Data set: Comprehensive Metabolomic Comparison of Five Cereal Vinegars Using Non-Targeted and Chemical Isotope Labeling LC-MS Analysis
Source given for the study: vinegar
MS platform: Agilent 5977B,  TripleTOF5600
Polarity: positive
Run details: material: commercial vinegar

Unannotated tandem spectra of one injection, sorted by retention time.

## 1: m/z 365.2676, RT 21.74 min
+++, 30-100%: 163.9900,365.2707. ++, 5-30%: 55.0215,138.0944.

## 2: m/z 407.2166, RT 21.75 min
+++, 30-100%: 335.1885,371.2126. ++, 5-30%: 69.0750,86.0990,136.0701,147.0426,165.0548,169.0559,182.0835,221.0840,223.0978,371.1609,389.2041.

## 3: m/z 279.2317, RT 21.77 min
+++, 30-100%: 149.0231. ++, 5-30%: 65.0402,81.0705,121.0281,201.0442. +, 0-5%: 67.0556,93.0335.

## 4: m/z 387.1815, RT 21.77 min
+++, 30-100%: 333.1371,351.1581,369.1700,387.1764. ++, 5-30%: 55.9378,146.9869,150.9844,151.0191,151.0421,163.0173,209.0184,225.0597,253.0467,253.0538,253.0793,267.0647,268.0665,287.0783,287.1022,331.1410,349.1328,349.1688.

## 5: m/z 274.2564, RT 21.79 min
+++, 30-100%: 201.0439. ++, 5-30%: 67.0558,128.0593,129.0663,158.0914,171.0337,172.0753,173.0467,183.0451,187.0728,194.1669,228.1397,229.1991. +, 0-5%: 72.0803.

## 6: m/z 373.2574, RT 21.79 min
+++, 30-100%: 250.9710,267.0081,268.9937. ++, 5-30%: 73.0490,75.0456,133.0121,161.1281,180.9593,193.1212,222.9364,224.9353,251.9710,252.9652,266.9713,266.9938,267.9985,283.0353,337.1693,337.1978,357.0489,357.0710. +, 0-5%: 248.9829.

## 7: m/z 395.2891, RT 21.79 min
+++, 30-100%: 70.0664,95.0877,330.2390,359.2680,360.2420,377.2742,377.2882. ++, 5-30%: 67.0555,81.0761,91.0574,93.0716,97.0674,147.1197,149.0931,163.0786,201.1648,261.2102,279.2157,279.2310,330.2460,377.2154. +, 0-5%: 105.0743.

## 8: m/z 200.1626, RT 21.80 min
+++, 30-100%: 55.9350,67.0566,70.0666,71.9296,72.9382,76.9318,84.0822,90.9046,97.9656,113.0268,117.9487,122.9403,126.0894,128.9529,154.0649,154.0869,182.1146. ++, 5-30%: 55.9413,72.0815,84.0423,84.0746.

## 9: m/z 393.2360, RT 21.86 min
+++, 30-100%: 86.0978,234.1468,393.2372. ++, 5-30%: 149.0218,150.0277,151.0259,375.2269.

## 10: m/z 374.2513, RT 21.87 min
+++, 30-100%: 251.9792,253.9657,267.9992,268.9872,303.2215,303.2392,321.2472,358.0816. ++, 5-30%: 55.0575,73.0475,74.0503,123.0820,128.0593,132.0603,148.9639,155.0764,175.1079,187.0728,187.1404,229.1595,269.9974,270.0103.

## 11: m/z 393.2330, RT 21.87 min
+++, 30-100%: 86.0983,149.0249,151.0294,234.1494,393.2347. ++, 5-30%: 69.0709,128.0546,149.0194,150.0188,150.0294.

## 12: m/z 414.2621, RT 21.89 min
+++, 30-100%: 86.0917,86.1001,205.1244,297.2141,351.2117. ++, 5-30%: 72.0827.

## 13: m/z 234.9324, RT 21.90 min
+++, 30-100%: 105.0734,148.9087. ++, 5-30%: 57.0722,72.9380,119.0817,130.8980.

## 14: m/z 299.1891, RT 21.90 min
+++, 30-100%: 250.9870,267.0100,283.0520. ++, 5-30%: 72.0810,72.0873,82.0741,83.0830,164.9735.

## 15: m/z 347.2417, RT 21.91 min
+++, 30-100%: 67.0583,133.1027,172.8629,181.1159. ++, 5-30%: 91.0559,119.0870,196.8515.

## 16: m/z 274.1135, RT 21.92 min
+++, 30-100%: 201.0455. ++, 5-30%: 173.0457,173.0548,210.0908.

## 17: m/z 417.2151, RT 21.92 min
+++, 30-100%: 371.2094. ++, 5-30%: 335.1800,335.1975,353.1920,389.2268. +, 0-5%: 353.2163,370.0338.

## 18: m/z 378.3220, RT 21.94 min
+++, 30-100%: 81.0741,95.0892,136.0730,261.2221,279.2244,279.2320,297.2464,360.2559. ++, 5-30%: 79.0528,360.1070.

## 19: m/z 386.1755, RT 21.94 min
+++, 30-100%: 227.0359,228.0399,257.0512,268.0766,270.0549,297.0737. ++, 5-30%: 55.9362,72.9386,115.9584,124.9676,126.9520,128.9634,153.9641,154.0069,156.9921,161.9980,165.0669,170.0024,182.0495,200.0532,277.2110,368.1563.

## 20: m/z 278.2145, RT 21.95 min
+++, 30-100%: 219.1706,219.1807. ++, 5-30%: 91.0576,179.1017,203.1432,261.1976. +, 0-5%: 107.0902,133.1027.

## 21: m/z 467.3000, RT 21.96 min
+++, 30-100%: 221.0848,291.1769,369.1770,369.2027,371.2012. ++, 5-30%: 211.0605.

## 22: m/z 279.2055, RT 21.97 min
+++, 30-100%: 149.0234. ++, 5-30%: 121.0274,201.0473. +, 0-5%: 65.0402,93.0354.

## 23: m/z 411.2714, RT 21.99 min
+++, 30-100%: 411.2692. ++, 5-30%: 195.0982,370.2060,375.2111. +, 0-5%: 370.1878.

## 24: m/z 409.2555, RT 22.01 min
+++, 30-100%: 409.2533. ++, 5-30%: 101.0626,349.1553,391.2112. +, 0-5%: 365.2742.

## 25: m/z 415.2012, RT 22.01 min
+++, 30-100%: 369.1891. ++, 5-30%: 181.0516,211.0658,237.0762,240.0723,251.0997,333.1667,351.1850.

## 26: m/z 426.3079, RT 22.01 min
+++, 30-100%: 227.0340,336.2286,367.1382. ++, 5-30%: 72.9377,86.0955,101.0577,115.9569,217.1448,262.0660,265.0548,349.1328,349.1500,349.1574,367.1701,382.1567,409.2763. +, 0-5%: 197.0237,245.0512.

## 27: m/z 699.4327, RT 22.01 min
+++, 30-100%: 369.2006,699.4323. ++, 5-30%: 222.0678,333.1746,472.2213,555.2438.

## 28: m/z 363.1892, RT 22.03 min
+++, 30-100%: 149.0285,217.0482,345.1717. ++, 5-30%: 120.0740,160.9919,213.1013.

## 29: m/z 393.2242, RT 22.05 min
+++, 30-100%: 393.2199. ++, 5-30%: 150.0252. +, 0-5%: 149.0200,151.0372.

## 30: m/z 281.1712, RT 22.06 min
+++, 30-100%: 150.0327,151.0266,265.0175,281.1693. ++, 5-30%: 125.0741,149.0263,150.0255,207.0287,248.9807,248.9986,263.1183. +, 0-5%: 130.8993.

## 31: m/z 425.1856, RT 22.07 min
+++, 30-100%: 167.0603,227.0368,335.2209,366.1315. ++, 5-30%: 55.9399,72.9396,181.0239,195.0499,244.0418,266.1224,366.1693,379.1573.

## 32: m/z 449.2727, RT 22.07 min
+++, 30-100%: 137.0472,431.2534. ++, 5-30%: 183.1110,449.2747.

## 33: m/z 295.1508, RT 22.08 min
+++, 30-100%: 67.0562,84.9608,91.0561,109.0703,119.0872,165.0308,217.8548,253.8332,277.2103. ++, 5-30%: 142.0789,199.0198.

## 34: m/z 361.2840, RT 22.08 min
+++, 30-100%: 361.2851. ++, 5-30%: 233.2086,259.1025,343.2606,343.2815. +, 0-5%: 137.1053.

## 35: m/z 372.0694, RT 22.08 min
+++, 30-100%: 251.9712,267.0007,267.9980,356.0730. ++, 5-30%: 73.0491,74.0499,149.0452,178.9640,205.0163,208.0300,222.9291,223.9326,249.0031,249.9822,249.9918,250.9670,265.0126,266.0282,269.9984,282.0405,282.0591,355.1084.

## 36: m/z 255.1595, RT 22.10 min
+++, 30-100%: 140.0497,154.0675,181.0718,181.0854,237.0625. ++, 5-30%: 55.0573,67.0579,83.0497,117.0729,127.0518,153.0587,167.9955,179.0673.

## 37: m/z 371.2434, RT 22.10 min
+++, 30-100%: 73.0484,250.9702,266.9999,355.0715. ++, 5-30%: 111.0440,133.0127,147.0674,178.9620,190.9995,248.9862,265.0198,281.0507,284.9973. +, 0-5%: 129.0518,206.9975,222.9363,268.9716.

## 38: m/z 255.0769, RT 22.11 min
+++, 30-100%: 154.0665,181.0755,237.0607,237.0709. ++, 5-30%: 127.0546,140.0471,152.0473,164.0513.

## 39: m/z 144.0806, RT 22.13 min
+++, 30-100%: 57.9352,84.9607,115.0463,128.0534,142.0611,144.0766. ++, 5-30%: 53.9404,55.0588,55.9588,56.9396,58.9452,68.0518,70.0658,71.9527,71.9605,77.0429,92.0566,98.0917,98.0993,98.9738,128.0446.

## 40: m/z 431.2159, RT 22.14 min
+++, 30-100%: 188.1142,200.1062,256.1646,256.1742. ++, 5-30%: 137.0473,256.1452.

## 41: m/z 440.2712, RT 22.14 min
+++, 30-100%: 440.2742. ++, 5-30%: 151.0397. +, 0-5%: 95.0844,151.0267.

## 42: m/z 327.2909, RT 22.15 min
+++, 30-100%: 77.0381,98.9870,174.9901. ++, 5-30%: 80.9747,152.0549,152.0689,168.0553,215.0274,251.0385,251.0647. +, 0-5%: 309.1855.

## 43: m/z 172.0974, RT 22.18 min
+++, 30-100%: 71.9289,72.9373,89.9395. ++, 5-30%: 89.9069.

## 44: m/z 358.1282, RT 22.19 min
+++, 30-100%: 214.0831,243.0881,340.1108,341.0908,358.1306. ++, 5-30%: 116.0482,125.0564,152.0592,186.0993,187.1057,242.0792,244.1035,316.1016,316.1116,322.2763. +, 0-5%: 65.0450,247.0549.

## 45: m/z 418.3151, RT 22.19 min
+++, 30-100%: 329.2047,355.2232,365.2313. ++, 5-30%: 81.0708,113.0958,151.0702,155.1046,157.1032.

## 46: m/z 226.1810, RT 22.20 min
+++, 30-100%: 156.8904,193.9963,210.0293. ++, 5-30%: 56.9684,70.0661,84.9633,98.9570,134.1002,156.8785,209.0295.

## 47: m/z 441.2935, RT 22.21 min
+++, 30-100%: 441.2997. ++, 5-30%: 299.0353. +, 0-5%: 143.0021,199.0953.

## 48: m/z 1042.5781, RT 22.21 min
+++, 30-100%: 592.2863,592.3187,911.4833,1042.5848. ++, 5-30%: 245.1254,433.2140,451.2955,911.4421. +, 0-5%: 461.2047.

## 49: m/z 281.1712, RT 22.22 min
+++, 30-100%: 149.0259,150.0305,151.0318,181.0893. ++, 5-30%: 56.9684,65.0398,79.0572,175.0668,248.9951.

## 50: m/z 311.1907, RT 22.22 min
+++, 30-100%: 221.0884,275.2000. ++, 5-30%: 55.0577,73.0491,81.0764,91.0572,93.0715,111.0765,135.0809,149.0242,149.0931,173.1364,195.1918,207.0283,207.0387,239.1697,267.0634. +, 0-5%: 105.0727.

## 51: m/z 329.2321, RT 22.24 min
+++, 30-100%: 98.9846. ++, 5-30%: 55.0587,57.0725,80.9748,93.0714,95.0905,97.1015,121.0993,125.0966,155.1054,174.9890,275.2059,293.1968. +, 0-5%: 67.0596,131.0810.

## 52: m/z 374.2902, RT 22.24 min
+++, 30-100%: 243.2053,253.9590,269.9886,303.2231,339.2349,339.2642. ++, 5-30%: 74.0460,81.0726,107.0882,109.1002,115.0373,145.1042,147.1189,153.0944,209.1255,252.9625,253.9752,267.9868,268.0017,268.9881,270.0063,321.2460.

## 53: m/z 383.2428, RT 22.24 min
+++, 30-100%: 249.1499,301.2155,319.2155,329.2171,383.2385. ++, 5-30%: 57.0745,105.0685,109.0990,143.0807,189.1264,193.1143,203.1392,231.1357,365.2151.

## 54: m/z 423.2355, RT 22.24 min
+++, 30-100%: 423.2330. ++, 5-30%: 225.0379,227.0388,235.0690,261.2091,280.2231,405.2335. +, 0-5%: 349.1292.

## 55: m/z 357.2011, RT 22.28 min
+++, 30-100%: 87.0429,109.0642,115.0384,169.0552,187.0640,199.0674,217.0782,219.0811,251.1061,339.1973. ++, 5-30%: 73.0504,81.0725,105.0720,119.0863,145.0242,153.0277,250.9529.

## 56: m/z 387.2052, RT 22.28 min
+++, 30-100%: 261.2294,277.1794,279.2224,335.1767,369.1930. ++, 5-30%: 67.0571,79.0615,110.9797,167.0282,211.0655,387.2014.

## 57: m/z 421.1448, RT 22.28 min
+++, 30-100%: 227.0389,349.1466,367.1467,375.1995. ++, 5-30%: 134.9841,217.0803,223.0163,239.0441,253.0600,255.0338,357.1913,385.1727. +, 0-5%: 239.0321.

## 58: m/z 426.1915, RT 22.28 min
+++, 30-100%: 227.0374,367.1491,367.1705,385.1629. ++, 5-30%: 56.9478,101.0598,110.9515,127.9825,155.9897,167.0172,179.0181,181.0289,209.0267,226.0159,228.0433,237.0249,239.0408,244.0427,245.0418,349.1313,349.1457,380.2061.

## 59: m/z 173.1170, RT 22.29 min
+++, 30-100%: 88.0163,90.9021. ++, 5-30%: 55.9361,62.9847,65.0372,71.0601,76.0263.

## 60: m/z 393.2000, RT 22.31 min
+++, 30-100%: 149.0208,149.0333,150.0314,234.1061,234.1471,333.2105. ++, 5-30%: 135.0408,151.0294,272.0475,333.1885.
